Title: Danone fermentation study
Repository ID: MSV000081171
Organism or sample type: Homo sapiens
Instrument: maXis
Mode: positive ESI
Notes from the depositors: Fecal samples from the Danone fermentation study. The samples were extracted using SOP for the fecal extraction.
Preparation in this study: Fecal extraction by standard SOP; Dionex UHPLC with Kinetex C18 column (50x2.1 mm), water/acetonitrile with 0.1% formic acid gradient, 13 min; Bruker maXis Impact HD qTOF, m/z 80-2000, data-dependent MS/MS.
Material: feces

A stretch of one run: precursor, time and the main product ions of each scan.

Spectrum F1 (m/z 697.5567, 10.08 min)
164.9843	5
218.1096	5
229.1436	7
267.1611	8
322.7554	6
327.1932	5
414.2977	5
423.2671	5
441.3201	5
571.4105	6
694.5007	6
694.9620	6
695.2379	10
695.4644	15
695.5217	19
695.7247	9
695.9805	16
697.5563	100

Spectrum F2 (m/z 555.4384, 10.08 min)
87.0442	25
134.1066	8
151.0925	9
216.9283	11
245.1383	11
252.8392	13
286.9859	10
310.2924	12
344.9927	11
504.8820	9
530.3623	9
552.4246	12
552.6317	16
553.2742	15
553.3363	24
553.4280	10
553.8547	57
555.4404	100

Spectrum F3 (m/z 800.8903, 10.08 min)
87.0428	46
117.0917	19
229.1476	41
233.1848	23
365.1544	19
371.2377	23
423.2588	20
447.2923	19
448.3033	21
489.3189	18
515.3227	26
545.3800	18
759.5381	19
797.5720	37
797.6317	46
798.5461	20
799.2495	47
800.8926	100

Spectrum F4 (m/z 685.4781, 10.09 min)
87.0465	31
101.0705	32
185.1188	51
186.1231	53
247.8350	46
266.7525	38
272.1754	29
367.1430	30
467.8221	28
633.6295	35
667.4482	100
667.8063	80
668.1195	69
683.1573	33
683.4191	62
683.5223	54
683.5742	42
683.9503	36

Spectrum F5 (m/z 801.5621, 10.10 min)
87.0431	61
99.0796	40
183.0934	24
203.1277	31
233.1724	44
334.8918	24
381.9323	27
438.8042	25
475.2835	26
515.3589	25
621.4391	30
663.5737	33
795.5477	31
798.5941	34
798.9047	54
799.5957	75
799.6345	48
801.5671	100

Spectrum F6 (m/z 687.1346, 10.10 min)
99.0812	8
117.0904	7
186.1266	13
215.1494	13
403.2438	7
667.4642	15
667.7908	24
668.1246	15
668.4547	9
680.1487	7
683.4478	7
683.5060	8
684.4868	17
684.5365	9
684.8148	9
685.4360	92
685.5410	11
687.1357	100

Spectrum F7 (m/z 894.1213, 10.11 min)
81.0372	9
87.0442	9
157.1216	18
305.2424	7
337.1087	11
389.2619	6
415.2403	6
471.2216	6
667.7972	6
679.4520	6
755.2463	7
783.5363	9
890.2835	9
891.1346	16
891.6394	18
891.7145	8
892.1499	13
894.1208	100

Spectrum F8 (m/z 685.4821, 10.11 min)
99.0769	49
117.0954	100
171.1113	49
186.1300	46
247.8363	63
262.8356	44
302.2078	44
368.2380	45
368.2893	44
389.2460	45
487.8513	45
643.4501	63
667.4549	72
667.7809	80
683.4574	47
683.5348	76
683.8205	49
683.9378	52

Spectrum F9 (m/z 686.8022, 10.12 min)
81.0318	6
99.0810	12
117.0893	8
139.0767	5
186.1284	7
244.1629	5
248.1664	9
305.8740	8
364.2479	5
667.4609	6
667.7955	5
668.1292	5
668.4573	7
683.5317	6
684.4774	7
684.7931	5
685.1446	6
686.8018	100

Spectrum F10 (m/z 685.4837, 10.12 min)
81.0312	61
117.0917	100
233.1827	43
273.1884	51
286.1906	37
331.2199	38
367.1313	36
429.2838	65
438.8033	38
563.3794	48
667.4535	61
667.7710	98
668.8453	36
678.1566	50
679.4641	43
683.4722	69
683.5287	36

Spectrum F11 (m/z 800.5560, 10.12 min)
87.0431	97
99.0797	23
117.0929	32
175.1358	32
233.1747	23
234.1873	21
343.8798	23
516.3698	20
620.5834	22
783.5552	40
786.8615	24
787.1865	20
787.6171	21
795.5557	25
796.5359	27
797.5962	23
798.5596	21
800.5479	100

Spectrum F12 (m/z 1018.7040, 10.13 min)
158.9725	4
176.9363	5
203.1283	4
853.5626	5
960.2717	4
965.6538	4
989.6758	6
990.1922	8
990.7019	11
994.6799	8
1015.2191	17
1015.6605	9
1015.7095	10
1016.2055	9
1016.6813	7
1016.7377	12
1017.0073	4
1018.7097	100

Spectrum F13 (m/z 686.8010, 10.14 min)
87.0452	7
117.0892	7
175.1332	7
244.1629	4
273.1801	7
331.2270	5
389.2444	4
447.2931	4
554.3839	4
667.4504	4
679.4653	4
683.4127	5
683.4457	3
683.5165	4
684.4609	7
684.8088	5
685.1525	12
686.8013	100

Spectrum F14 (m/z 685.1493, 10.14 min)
81.0313	37
99.0825	51
117.0917	100
175.1340	62
186.1236	43
200.1203	75
215.1446	56
273.1852	41
403.2436	47
505.3355	44
621.4218	46
678.4659	37
679.4689	82
681.2015	44
682.5778	39
683.4474	59
683.5279	59
685.1528	65

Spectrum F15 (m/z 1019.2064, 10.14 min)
87.0442	7
158.0949	4
175.1324	4
273.1741	4
553.3428	4
737.5037	6
853.5074	4
853.5720	4
990.2103	5
995.1798	4
1003.6821	4
1015.2083	20
1015.7113	23
1016.2025	21
1016.7214	15
1017.2132	9
1017.6915	83
1019.2097	100

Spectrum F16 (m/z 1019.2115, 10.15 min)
175.1333	6
226.1243	4
291.2094	4
679.4608	4
680.4899	8
738.4999	5
901.6212	4
989.6793	5
996.1937	5
1015.2171	16
1015.3577	4
1015.6988	19
1016.2239	14
1016.7258	15
1017.2294	6
1017.3985	4
1017.6958	46
1019.2086	100

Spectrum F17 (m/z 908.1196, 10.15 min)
99.0798	12
157.1214	15
175.1382	8
203.1336	8
222.9290	8
313.7380	7
337.0968	10
629.4119	9
666.6848	8
725.4938	7
871.4324	7
874.0964	8
884.6239	15
885.5928	9
886.1263	8
905.1346	24
905.6438	15
908.1169	100

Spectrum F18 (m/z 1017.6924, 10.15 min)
87.0463	18
117.0925	8
157.1022	5
337.1106	4
445.2686	4
622.4008	4
679.4695	7
853.5970	4
910.6152	4
984.3206	4
989.1471	5
994.6815	5
995.1940	9
996.1677	4
1013.3679	4
1015.2087	16
1015.7250	17
1017.6859	100

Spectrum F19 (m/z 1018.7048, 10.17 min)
87.0435	8
313.1989	3
371.2400	3
447.2888	3
621.4151	6
679.4684	3
737.4963	4
749.5991	3
912.6464	3
994.6722	3
995.1644	4
995.7026	4
1014.7501	3
1015.2011	8
1015.7065	15
1016.2274	21
1016.7446	19
1018.7016	100

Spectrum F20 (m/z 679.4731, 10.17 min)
81.0298	6
87.0436	5
117.0913	6
186.1247	4
337.1035	42
338.1052	4
365.1354	100
366.1384	16
367.1441	7
409.2678	4
447.2941	5
467.3067	6
496.3391	4
505.3555	3
676.7859	19
677.1230	13
677.4100	24
677.6011	3

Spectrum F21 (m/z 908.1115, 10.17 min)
81.0334	5
101.0651	5
137.0984	5
157.1246	14
773.2586	6
783.2969	5
863.5637	9
881.6252	5
884.6089	16
885.1027	6
903.6379	7
904.6169	9
905.0396	6
905.1404	25
905.6386	37
905.7467	6
906.1587	13
908.1179	100

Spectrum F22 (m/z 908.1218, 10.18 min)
101.0703	6
157.1232	7
233.1706	4
418.2930	4
469.3015	4
597.4083	4
612.9473	4
864.5690	4
884.6002	8
903.6241	4
904.6169	7
904.6871	7
905.1327	29
905.6285	24
905.8680	5
906.1302	9
906.1847	4
908.1190	100

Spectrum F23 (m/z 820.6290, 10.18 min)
175.1359	10
203.1392	7
289.0740	5
532.4230	6
539.3481	8
552.3384	5
602.4036	6
764.5483	7
795.9106	7
802.8985	8
816.5621	8
817.5153	6
817.5616	8
817.6380	11
817.7053	11
818.1785	11
818.5917	21
820.6259	100

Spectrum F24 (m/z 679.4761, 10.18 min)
117.0905	4
157.1251	4
175.1326	3
215.1433	4
325.2194	3
337.1046	49
338.1037	10
365.0688	4
365.1346	100
366.1402	16
503.3284	3
515.3388	3
554.3721	4
675.9595	3
676.7837	8
677.1176	17
677.4412	20
677.7922	5

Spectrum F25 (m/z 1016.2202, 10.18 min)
87.0429	100
159.1394	24
203.1260	37
233.1731	23
563.3704	30
564.4037	19
679.4476	25
853.5900	20
912.6494	21
967.6620	19
987.2941	19
994.6708	36
995.1791	41
996.1652	30
1012.7225	27
1013.2365	59
1013.7632	39
1014.2583	41

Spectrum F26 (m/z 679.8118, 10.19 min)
81.0305	6
117.0899	12
186.1246	8
215.1456	5
233.1731	5
244.1660	6
247.8315	5
267.1773	8
337.1058	49
338.1115	12
365.1358	100
366.1411	23
563.3760	6
676.4523	5
676.7841	10
677.1185	19
677.4154	29
677.7900	7

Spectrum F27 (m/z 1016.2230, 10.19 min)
87.0432	65
117.0906	27
291.2172	16
445.2767	13
563.3765	23
622.4199	13
679.4611	16
680.4677	14
737.4892	21
738.5114	13
970.6599	14
994.6717	16
995.1985	24
995.6970	18
1011.6816	13
1012.7219	21
1013.2487	15
1016.2161	100

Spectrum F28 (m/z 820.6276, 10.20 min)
101.0731	7
215.1406	5
265.1470	5
339.1778	5
539.3692	6
640.5717	4
659.5738	6
671.7665	6
763.4955	5
811.9602	5
816.5563	10
816.6876	11
817.0881	7
817.6288	5
817.6709	5
818.2221	4
818.5791	5
820.6254	100

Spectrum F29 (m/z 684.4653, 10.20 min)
81.0311	39
87.0451	73
99.0817	37
117.0920	100
157.1251	40
175.1340	49
186.1240	51
215.1490	54
233.1792	42
247.8284	41
267.1766	37
325.2186	44
438.2925	40
467.3062	43
563.3802	46
679.4623	51
680.9749	39
681.4516	37

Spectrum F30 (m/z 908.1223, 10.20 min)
87.0435	7
157.1237	17
175.1308	7
221.1946	6
355.2581	6
621.4410	6
817.3976	7
853.5766	7
873.5861	6
884.6212	14
885.1168	12
885.6206	8
904.9487	8
905.1429	29
905.6551	31
905.7557	8
906.1613	11
908.1216	100

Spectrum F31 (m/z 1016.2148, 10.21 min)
87.0448	16
621.4340	7
679.4557	7
737.4915	7
738.5067	5
911.6429	5
969.6877	6
994.6779	17
995.1948	7
995.6574	7
1003.2903	6
1012.7159	16
1013.2378	9
1013.6985	5
1013.7459	10
1013.8957	5
1014.2463	10
1016.2272	100

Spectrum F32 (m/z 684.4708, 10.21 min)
81.0318	37
87.0431	92
99.0776	42
117.0907	100
175.1339	98
186.1263	60
215.1435	44
247.8302	38
267.1783	45
331.7308	36
409.2710	43
438.2888	54
447.2890	56
467.3111	56
525.3486	46
621.4133	45
679.4607	75
680.4595	39

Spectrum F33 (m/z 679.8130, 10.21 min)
81.0307	8
87.0442	19
99.0790	7
115.0729	6
117.0926	13
157.1212	9
175.1336	15
337.1053	45
338.1078	14
365.1374	100
366.1383	21
447.3004	7
467.3043	7
505.3322	10
676.7841	24
677.1205	11
677.4045	39
677.4548	24

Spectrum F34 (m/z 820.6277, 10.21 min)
101.0736	7
269.0079	6
295.2351	6
357.4164	6
365.1362	5
802.2103	7
802.5129	9
803.2176	8
816.5800	13
816.6256	9
816.6936	7
817.2007	7
817.4213	7
817.5287	7
817.6226	6
817.7020	6
818.5718	13
820.6300	100

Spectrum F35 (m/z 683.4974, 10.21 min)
87.0433	56
117.0906	52
175.1315	60
186.1229	45
244.1691	37
247.8281	37
325.2237	39
337.1052	44
338.1115	45
365.1368	54
366.1393	100
389.2514	50
409.2672	49
438.2901	47
447.2958	58
563.3732	40
621.4177	38
679.4572	44

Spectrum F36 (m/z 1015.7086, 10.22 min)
81.0304	8
87.0445	19
99.0825	7
117.0909	8
215.1656	6
389.2530	8
447.2934	8
621.4210	7
679.4564	9
738.5051	7
795.5265	9
995.1809	16
995.6833	14
1008.2255	8
1012.7255	14
1013.2305	11
1013.7404	23
1015.7075	100

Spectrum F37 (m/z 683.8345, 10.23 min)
81.0320	46
87.0443	100
117.0905	85
157.1048	39
186.1250	65
247.8324	46
305.8731	39
313.2044	40
365.1339	62
366.1422	75
389.2523	52
438.2874	39
447.2896	57
467.3091	63
505.3367	51
563.3767	40
679.4690	53
680.4622	49

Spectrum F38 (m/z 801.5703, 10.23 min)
81.0299	24
87.0424	32
262.2495	22
314.2022	16
487.3250	27
554.3770	20
720.4900	16
780.6393	16
783.8693	16
796.2391	24
797.5626	20
797.6047	20
798.8997	29
799.5301	16
799.6079	47
799.6606	19
800.0381	18
801.5703	100

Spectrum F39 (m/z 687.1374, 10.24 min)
87.0436	5
117.0903	4
175.1333	3
233.1744	3
248.1665	2
305.8733	3
325.2208	3
438.2882	2
496.3273	2
679.4641	3
684.4725	5
684.8069	3
685.1473	4
685.4364	71
687.1371	100

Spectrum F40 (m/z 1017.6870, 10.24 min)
87.0442	10
99.0798	5
117.0930	4
175.1334	3
186.1237	3
233.1723	3
371.2427	3
399.2348	3
737.4941	4
795.5394	4
853.5945	4
911.6293	4
994.6744	4
995.1923	6
995.6848	6
1015.2091	13
1015.7079	28
1017.6845	100

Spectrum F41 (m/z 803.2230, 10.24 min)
87.0464	9
117.0891	9
143.0801	4
186.1239	8
233.1714	5
244.1711	4
264.1811	5
487.3118	5
737.5044	6
799.5814	8
799.6311	6
800.5515	10
800.8805	17
801.0341	6
801.2238	21
801.5633	24
801.6722	5
803.2212	100

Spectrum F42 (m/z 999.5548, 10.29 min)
337.1044	100
338.1068	21
339.1071	4
685.4364	18
686.4290	9

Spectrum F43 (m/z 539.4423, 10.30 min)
107.9692	3
114.0694	3
131.9790	3
158.9660	5
219.9584	3
227.1373	4
228.1433	4
229.1524	3
282.2826	12
298.0812	4
482.2593	3
499.2859	4
522.5587	3
537.1811	3
537.2375	5
537.4872	3
537.5355	4
539.4440	100

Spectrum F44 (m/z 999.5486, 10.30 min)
337.1048	100
338.1106	15
685.4384	18
686.4405	7

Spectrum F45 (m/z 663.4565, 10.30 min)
87.0430	12
200.1232	11
309.2808	9
311.2993	13
325.2026	10
327.0782	17
383.1446	30
384.1481	15
439.2028	44
440.2065	12
495.2687	65
496.2646	17
551.3235	36
552.3275	10
607.3968	35
661.4698	12
661.5113	11
663.4585	100

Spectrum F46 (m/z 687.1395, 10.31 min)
117.0931	3
679.4691	4
685.1537	4
685.4368	95
687.1382	100

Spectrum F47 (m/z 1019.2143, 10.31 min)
87.0449	3
157.1246	2
447.2956	3
621.4251	2
622.4258	2
679.4597	2
737.5009	2
795.5419	2
994.6740	2
995.1945	2
995.6915	2
1015.1919	4
1015.7044	3
1016.2275	12
1016.7302	16
1017.2305	7
1017.6815	20
1019.2120	100

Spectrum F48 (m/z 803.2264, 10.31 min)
87.0432	4
99.0827	3
101.0950	2
117.0905	2
157.1214	2
267.1754	3
325.2231	3
409.2777	2
438.2852	3
525.8587	3
554.8704	2
795.5432	4
799.9199	2
800.5649	5
801.2360	10
801.5726	16
801.6375	2
803.2233	100

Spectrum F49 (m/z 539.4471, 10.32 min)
119.9605	12
164.9250	14
227.1443	24
233.0749	13
282.2825	100
299.3062	20
304.9767	15
327.2086	18
336.9873	14
403.0858	12
454.9484	12
476.9824	14
495.3805	14
536.6096	14
537.2656	14
537.3461	12
537.4491	19
537.5333	72

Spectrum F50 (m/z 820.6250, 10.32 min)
102.0765	4
452.3158	5
539.0198	5
685.4343	13
686.4424	7
686.5005	6
762.5151	5
793.1214	5
802.8967	12
803.2394	9
803.5742	6
816.5649	17
816.7194	8
816.9106	6
817.1851	6
817.6339	5
817.6940	6
820.6339	100

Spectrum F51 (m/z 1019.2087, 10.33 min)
87.0443	2
215.1470	1
563.3827	3
621.4254	1
679.4614	3
737.4917	2
795.5472	2
853.5829	1
911.6285	2
994.6812	2
995.6811	2
1015.2101	5
1015.7086	6
1016.2213	13
1016.7382	19
1017.2330	12
1017.6888	26
1019.2089	100

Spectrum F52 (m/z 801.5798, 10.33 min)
87.0442	100
157.1186	49
175.1325	78
233.1782	68
262.2541	86
438.2861	67
467.3098	74
496.3307	80
505.3361	98
563.3821	52
583.3818	44
641.9520	51
670.4545	44
737.5070	44
795.5555	63
795.8809	44
799.5706	73
799.9289	55

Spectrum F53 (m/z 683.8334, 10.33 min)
81.0309	39
99.0806	46
117.0915	100
186.1243	55
273.1897	40
305.8742	45
344.9039	38
365.1379	35
389.2501	53
447.2966	72
467.3068	47
505.3393	52
563.3812	35
607.3948	36
621.4181	55
663.4534	54
679.4692	72
680.4681	37

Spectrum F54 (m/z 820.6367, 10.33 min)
117.0949	7
337.1072	6
429.2812	5
504.3339	6
574.7692	5
685.4383	14
686.4506	10
686.9500	6
712.4720	5
785.9958	7
790.3242	5
802.8798	17
803.2298	12
816.5566	11
818.0944	7
818.5931	24
818.6973	7
820.6313	100

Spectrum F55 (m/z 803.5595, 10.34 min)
99.0823	5
159.1391	3
215.1470	3
244.1624	4
402.9427	3
438.8031	3
447.2969	4
505.3338	3
679.4620	8
737.4980	5
795.5537	6
799.9030	4
800.5499	4
800.8765	6
801.2357	19
801.5733	28
801.9071	24
803.5555	100

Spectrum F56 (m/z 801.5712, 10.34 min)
87.0444	39
117.0899	21
175.1407	23
215.1433	25
233.1731	22
262.2565	23
389.2480	16
438.2856	25
496.3285	26
554.3703	17
563.3851	20
679.4646	22
737.4996	22
795.5455	33
795.8795	16
799.5753	26
799.9340	19
801.5698	100

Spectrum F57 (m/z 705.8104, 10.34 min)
175.1298	6
285.8461	6
337.1035	9
365.1368	100
366.1378	14
389.2545	8
466.3123	6
669.4539	6
686.8100	43
687.1422	39
687.3882	7
687.4670	19
687.8211	7
702.3931	7
702.5308	10
703.6163	7
704.1556	17
705.8116	70

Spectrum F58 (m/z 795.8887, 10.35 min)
117.0906	40
157.1207	15
175.1298	13
233.1733	15
262.2507	24
267.1808	28
351.2391	13
389.2516	22
447.2952	18
467.8044	13
496.3292	17
525.3508	19
554.8765	15
583.3959	16
737.4983	17
792.0364	21
792.5684	12
793.4968	100

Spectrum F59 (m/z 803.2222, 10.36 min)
81.0302	2
99.0796	3
115.0759	2
117.0902	3
175.1363	2
325.2168	4
409.2609	2
447.2983	2
525.3489	2
737.4987	3
795.5436	3
796.2232	2
799.5629	2
800.5587	4
800.8908	3
801.2325	9
801.5717	26
803.2208	100

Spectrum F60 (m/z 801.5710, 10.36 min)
115.0751	22
117.0909	30
157.1022	19
233.1770	17
244.1680	16
447.2921	24
554.3679	39
563.3704	19
583.3919	18
621.4189	32
641.4335	15
641.9454	19
679.4565	25
737.4972	28
795.5516	21
796.5527	19
799.6016	23
801.5701	100

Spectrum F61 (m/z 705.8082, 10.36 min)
81.0301	8
117.0904	8
233.1823	6
247.8285	6
365.1335	100
366.1366	16
389.2272	6
418.2622	8
686.7897	19
687.1337	27
688.1317	7
702.4957	7
702.5359	6
703.4180	8
703.8403	7
704.1539	6
704.1974	6
705.8121	53

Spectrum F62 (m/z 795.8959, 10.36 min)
233.1774	17
247.8283	19
273.1886	19
380.2387	13
383.2599	16
438.2780	14
447.2910	23
505.3329	13
525.3568	13
525.8514	14
554.3704	29
563.3735	15
621.4216	14
670.9616	22
737.5053	14
792.0338	15
792.5441	15
793.4913	100

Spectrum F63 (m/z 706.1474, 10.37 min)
87.0426	5
99.0812	7
175.1292	7
244.1677	5
285.8528	6
313.2029	6
365.1364	99
366.1383	24
686.8016	17
687.1351	24
687.4760	13
687.8032	8
703.5341	9
703.8135	6
704.1459	16
704.4990	17
704.5676	7
706.1488	100

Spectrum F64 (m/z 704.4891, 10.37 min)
81.0299	12
101.0781	8
175.1326	8
229.1425	24
273.1813	8
337.1087	15
365.1330	100
366.1354	20
522.6805	8
524.3381	10
563.3776	9
636.4972	8
687.1367	14
701.1446	9
701.3963	9
701.5263	16
701.6084	8
702.1136	10

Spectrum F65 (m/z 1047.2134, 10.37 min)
81.0264	5
87.0468	6
117.0926	13
383.2855	9
404.9703	5
632.2098	5
995.9949	8
1017.7280	6
1018.7083	24
1018.8975	6
1019.2202	7
1019.6890	9
1043.4694	5
1044.2377	23
1044.7209	8
1045.2178	15
1045.6947	8
1047.2075	100

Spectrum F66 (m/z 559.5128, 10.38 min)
80.9548	4
89.0580	9
90.9760	5
162.9919	6
252.1732	6
311.2991	6
337.1045	6
368.8257	6
374.0977	6
389.0204	5
411.2759	7
458.2949	5
464.6990	4
515.3181	9
556.4038	10
556.4326	6
557.3646	10
559.5172	100

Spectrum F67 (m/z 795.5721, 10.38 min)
117.0919	47
233.1745	25
306.2081	18
313.1963	17
496.3425	18
525.3550	24
525.8600	17
545.3745	16
554.3779	17
563.3673	16
583.8972	17
621.4163	19
748.4915	20
792.0381	28
792.5342	15
793.2002	16
793.4918	100
793.5980	18

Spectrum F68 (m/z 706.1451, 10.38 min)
87.0415	7
115.0769	7
117.0884	6
157.1239	5
215.1453	5
258.1654	4
365.1363	61
366.1371	18
686.8015	11
687.1378	9
687.4714	11
703.5034	6
703.8173	7
704.1562	15
704.4042	5
704.4862	23
704.5632	5
706.1469	100

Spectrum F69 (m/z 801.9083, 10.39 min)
87.0433	74
115.0740	42
117.0895	68
175.1359	51
233.1731	36
438.2895	58
467.3130	76
496.3306	46
554.3658	40
554.8824	36
737.5050	48
795.5516	93
796.5508	44
799.5659	39
799.6132	35
799.6557	36
800.2464	39
801.9031	100

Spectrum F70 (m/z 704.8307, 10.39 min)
87.0457	26
117.0923	15
233.1737	11
287.1989	7
306.2004	16
313.1964	8
319.2115	9
331.7269	8
337.1022	8
345.2302	9
365.1363	100
366.1378	23
417.2561	8
646.4388	8
686.8121	20
701.5248	7
702.5032	17
704.8212	12

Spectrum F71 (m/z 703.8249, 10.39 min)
81.0309	21
87.0450	13
99.0804	13
117.0921	13
206.1438	9
213.1113	11
258.1752	9
287.6837	9
295.8533	10
365.1357	100
375.2404	9
687.1456	10
699.9808	16
700.4683	18
701.4705	9
701.5202	13
701.9793	9
703.8245	23

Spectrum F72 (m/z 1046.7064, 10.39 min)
87.0452	20
157.1246	7
200.1241	5
341.1918	7
383.2814	8
501.3261	5
741.4510	5
871.7651	6
1018.7175	5
1019.7062	5
1023.7150	6
1024.2139	7
1024.7280	9
1025.1992	5
1042.7687	10
1044.2336	21
1044.7286	17
1046.7156	100

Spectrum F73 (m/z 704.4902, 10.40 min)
87.0471	24
117.0900	28
203.1305	9
233.1779	14
247.8354	10
267.1838	10
287.1862	10
365.1376	100
366.1407	18
417.2661	10
447.2879	10
505.3453	9
583.3970	10
622.4247	10
687.1276	11
699.4861	9
702.8304	18
704.4881	32

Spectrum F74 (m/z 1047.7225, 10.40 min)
81.0323	7
87.0446	10
244.1583	5
590.3548	4
1018.7179	4
1019.1880	5
1020.2119	6
1023.7057	7
1024.2089	10
1024.7034	5
1025.2255	4
1044.0699	5
1044.2399	38
1044.7349	14
1045.2286	12
1045.7386	11
1046.2097	5
1047.7209	100
